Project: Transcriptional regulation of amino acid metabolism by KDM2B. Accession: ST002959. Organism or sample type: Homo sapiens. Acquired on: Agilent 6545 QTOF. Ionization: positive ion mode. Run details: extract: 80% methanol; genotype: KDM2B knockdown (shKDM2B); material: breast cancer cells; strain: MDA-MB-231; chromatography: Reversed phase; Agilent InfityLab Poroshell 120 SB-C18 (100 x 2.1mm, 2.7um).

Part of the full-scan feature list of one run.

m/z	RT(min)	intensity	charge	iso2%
229.1906	10.27	2.2e5	-	-
402.2478	10.27	2.0e5	1	-
940.4326	10.29	2.7e5	3	-
143.1428	10.31	4.5e5	-	-
340.2590	10.31	4.2e5	2	-
129.1273	10.31	2.4e5	-	-
214.1907	10.31	2.4e5	-	-
206.2111	10.31	1.7e5	-	-
334.1849	10.32	3.7e5	-	-
161.1533	10.32	1.7e5	-	-
362.2160	10.33	4.5e5	1	-
126.1276	10.33	2.8e5	-	-
139.1115	10.33	1.5e5	-	-
200.1831	10.34	1.8e5	-	-
241.2032	10.38	6.3e5	2	-
335.0100	10.39	2.5e5	-	-
420.2579	10.41	3.3e5	1	-
454.1095	10.41	2.4e5	1	-
203.1272	10.41	1.9e5	-	-
189.1115	10.41	1.8e5	-	-
392.2275	10.42	3.3e5	1	-
423.2743	10.42	2.9e5	2	-
783.4059	10.44	6.8e5	3	-
177.1479	10.44	4.1e5	-	-
222.2058	10.45	1.8e5	-	-
304.1745	10.45	1.6e5	-	-
271.2374	10.46	2.0e5	-	-
264.1432	10.47	2.7e5	-	-
233.1643	10.50	1.5e5	-	-
394.2060	10.52	3.3e5	1	-
735.3617	10.52	2.2e5	3	-
227.1750	10.54	2.9e5	-	-
316.2113	10.55	1.9e5	-	-
217.1366	10.57	4.1e5	1	-
203.1209	10.57	2.9e5	-	-
153.1271	10.58	1.7e5	-	-
185.1643	10.59	1.6e5	-	-
91.0564	10.60	3.2e5	-	-
445.2868	10.60	2.1e5	2	-
131.0853	10.60	1.6e5	-	-
143.1063	10.60	1.6e5	-	-
448.2897	10.61	6.0e5	2	-
260.1848	10.61	3.6e5	-	-
195.1377	10.61	1.6e5	-	-
304.2109	10.64	2.9e5	1	-
330.2266	10.64	2.1e5	-	-
287.2322	10.66	4.2e5	-	-
513.1473	10.66	1.8e5	1	-
242.1743	10.67	6.9e5	1	-
177.1479	10.67	2.7e5	-	-
162.9889	10.67	1.8e5	-	-
353.0472	10.68	3.7e5	1	-
689.3502	10.68	2.2e5	2	-
689.1000	10.68	1.7e5	2	-
290.1410	10.70	2.6e5	-	-
201.1480	10.70	1.7e5	-	-
139.0750	10.71	1.7e5	-	-
197.1280	10.71	1.7e5	-	-
191.1272	10.71	1.7e5	-	-
494.2231	10.72	2.3e5	1	-
261.2169	10.76	1.1e6	-	-
198.1485	10.76	9.9e5	-	-
230.1746	10.76	3.1e5	-	-
183.1489	10.77	4.6e5	-	-
467.3012	10.77	2.3e5	2	-
666.8802	10.78	7.7e5	2	-
179.0635	10.79	1.3e6	-	-
322.1850	10.79	5.7e5	1	-
277.1278	10.79	3.3e5	-	-
737.8793	10.79	2.4e5	2	-
288.1949	10.79	2.3e5	-	-
294.1538	10.79	1.7e5	-	-
272.1848	10.79	1.5e5	-	-
114.0913	10.80	3.2e5	-	-
350.2163	10.81	4.7e5	1	-
396.8003	10.81	3.3e5	2	-
334.1848	10.81	2.1e5	-	-
160.0051	10.83	4.5e5	-	-
690.8835	10.83	1.7e5	2	-
128.1067	10.84	4.2e5	-	-
136.0213	10.84	3.2e5	-	-
255.1694	10.84	2.4e5	1	-
472.2315	10.86	4.2e5	2	-
111.0806	10.86	2.0e5	-	-
91.0564	10.87	3.0e5	-	-
130.0497	10.88	1.1e6	-	-
172.1522	10.88	8.0e5	-	-
147.1376	10.88	2.7e5	-	-
633.7001	10.88	1.8e5	3	-
433.3305	10.90	3.1e5	-	-
235.1685	10.91	2.0e5	-	-
778.4440	10.91	1.6e5	2	-
419.3152	10.92	1.5e6	1	6
200.1639	10.92	4.7e5	-	-
819.4828	10.92	3.7e5	2	-
89.0794	10.92	3.1e5	-	-
185.1530	10.92	2.6e5	-	-
437.4361	10.92	2.5e5	-	-
464.3720	10.93	6.2e5	1	-
510.0448	10.93	4.6e5	1	25
501.1835	10.93	4.4e5	-	-
489.3132	10.93	2.5e5	2	-
540.0776	10.93	2.0e5	-	-
153.1271	10.93	1.8e5	-	-
864.4868	10.93	1.7e5	2	-
297.0895	10.94	1.1e6	1	-
911.2451	10.94	4.2e5	1	33
91.0393	10.94	2.9e5	-	-
824.7548	10.94	2.6e5	-	-
509.0358	10.94	2.2e5	-	-
176.0701	10.95	1.5e6	-	-
357.0864	10.95	5.1e5	1	-
214.1987	10.95	2.2e5	-	-
372.2394	10.95	1.7e5	-	-
264.1046	10.97	1.1e6	1	4
472.1199	10.97	7.4e5	1	8
340.2219	10.97	5.7e5	2	-
528.1792	10.97	4.4e5	1	-
422.1744	10.97	2.4e5	-	-
211.1324	10.97	1.7e5	-	-
391.2833	10.97	1.5e5	-	-
219.0466	10.98	1.4e6	1	-
425.1368	10.98	6.0e5	1	-
404.2638	10.98	2.2e5	-	-
251.0733	10.98	1.6e5	-	-
220.1537	11.05	3.0e5	-	-
663.8604	11.06	1.2e6	2	-
663.6091	11.06	8.7e5	2	-
884.4733	11.06	8.7e5	3	-
185.1530	11.07	3.2e5	-	-
233.1167	11.07	3.2e5	-	-
117.0910	11.08	1.1e6	-	-
227.1273	11.08	4.1e5	1	-
299.2318	11.08	3.3e5	-	-
144.1380	11.08	1.9e5	-	-
202.1797	11.09	6.4e5	-	-
425.1367	11.11	6.5e5	1	-
274.2008	11.13	5.7e5	1	-
229.1429	11.13	3.2e5	-	-
243.1585	11.13	3.1e5	-	-
463.2065	11.13	2.9e5	-	-
246.1692	11.13	2.1e5	-	-
218.1202	11.13	1.7e5	-	-
292.1744	11.18	2.0e5	-	-
508.2649	11.18	1.6e5	-	-
232.1538	11.18	1.6e5	-	-
204.1228	11.19	1.0e6	1	-
255.1695	11.19	9.7e5	1	-
113.0598	11.20	8.7e5	-	-
196.1329	11.20	5.3e5	-	-
179.1061	11.21	1.4e6	1	-
224.1641	11.21	2.0e5	-	-
220.1538	11.22	1.1e6	1	-
231.1589	11.22	7.8e5	-	-
260.1848	11.22	5.9e5	1	-
203.1272	11.22	3.7e5	-	-
217.1427	11.22	3.2e5	-	-
416.2652	11.22	2.0e5	1	-
216.1589	11.22	1.6e5	-	-
137.0959	11.25	2.6e5	-	-
276.2165	11.26	1.8e5	-	-
295.0960	11.27	2.2e5	1	-
699.8835	11.28	2.8e5	2	-
830.5061	11.31	1.6e5	-	-
153.0907	11.31	1.6e5	-	-
365.2539	11.32	2.1e5	-	-
337.2224	11.32	1.9e5	-	-
998.2828	11.32	1.6e5	-	-
798.8274	11.33	2.3e5	-	-
799.0300	11.33	1.9e5	-	-
183.1490	11.34	6.0e5	1	-
304.2108	11.34	2.5e5	1	-
255.1586	11.34	2.1e5	-	-
276.1795	11.35	4.4e5	1	-
798.6293	11.35	1.6e5	-	-
998.0313	11.35	1.5e5	1	-
665.4209	11.35	1.5e5	1	-
1020.0439	11.37	8.2e5	1	-
1019.7894	11.37	5.8e5	2	-
816.2368	11.37	5.8e5	-	-
1020.5460	11.37	4.4e5	-	-
105.0718	11.37	3.8e5	-	-
1019.5425	11.37	2.9e5	-	-
816.6352	11.37	2.9e5	-	-
815.8337	11.37	2.2e5	1	-
290.1954	11.37	1.8e5	-	-
816.4360	11.38	5.1e5	-	-
744.7687	11.38	4.1e5	-	-
816.0327	11.38	4.1e5	1	-
909.8285	11.38	2.1e5	3	-
235.1437	11.39	4.8e5	-	-
819.1476	11.39	4.3e5	-	-
909.7170	11.39	2.0e5	3	-
169.1219	11.40	4.1e5	-	-
909.9396	11.40	2.9e5	-	-
390.2477	11.40	1.9e5	-	-
243.2061	11.41	7.9e5	-	-
819.4483	11.41	2.2e5	-	-
714.8919	11.41	1.6e5	-	-
779.7902	11.41	1.6e5	-	-
